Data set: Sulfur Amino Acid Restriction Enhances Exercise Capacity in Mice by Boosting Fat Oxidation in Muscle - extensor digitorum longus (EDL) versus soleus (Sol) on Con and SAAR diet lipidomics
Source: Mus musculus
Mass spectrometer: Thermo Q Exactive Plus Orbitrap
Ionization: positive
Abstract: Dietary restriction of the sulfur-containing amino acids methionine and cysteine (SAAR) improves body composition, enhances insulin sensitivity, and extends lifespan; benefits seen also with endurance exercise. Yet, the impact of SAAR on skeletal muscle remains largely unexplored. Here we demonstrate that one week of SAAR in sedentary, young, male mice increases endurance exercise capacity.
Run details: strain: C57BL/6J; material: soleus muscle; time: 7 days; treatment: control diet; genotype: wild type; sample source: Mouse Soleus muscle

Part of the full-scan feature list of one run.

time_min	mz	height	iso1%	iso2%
18.94	886.784	4.5e7	64	19
18.94	900.799	2.5e7	58	20
18.96	740.675	3.7e7	50	14
18.96	898.783	9.0e6	64	-
18.96	772.728	5.3e6	-	-
18.96	810.754	5.0e6	60	15
18.96	936.800	4.2e6	-	-
18.96	869.730	3.8e6	-	-
18.98	804.706	3.1e7	56	16
19.01	766.691	2.1e8	54	15
19.01	836.769	2.4e7	57	17
19.01	916.737	2.0e7	58	-
19.01	789.726	7.0e6	33	-
19.01	962.815	3.3e6	75	21
19.03	842.722	5.7e8	59	19
19.03	892.736	1.1e8	61	-
19.03	912.799	3.0e7	68	20
19.03	926.815	1.6e7	59	21
19.03	850.783	1.1e7	61	19
19.03	822.753	4.3e6	53	-
19.05	848.768	9.7e6	59	-
19.05	924.799	5.7e6	67	-
19.05	880.737	4.1e6	54	-
19.08	792.707	5.6e8	55	16
19.08	862.784	4.9e7	58	19
19.08	830.722	3.5e7	57	18
19.08	876.799	2.6e7	64	21
19.08	521.455	5.8e6	36	4
19.12	938.815	1.8e7	60	20
19.12	952.831	9.0e6	65	22
19.12	950.814	3.1e6	64	-
19.15	868.737	4.6e8	62	20
19.15	547.471	9.5e6	34	7
19.15	942.753	8.3e6	74	-
19.19	818.723	8.7e8	57	17
19.19	888.799	6.1e7	63	19
19.19	902.814	3.1e7	63	21
19.19	856.737	1.6e7	62	19
19.19	780.707	5.0e6	48	19
19.24	894.752	2.7e8	63	21
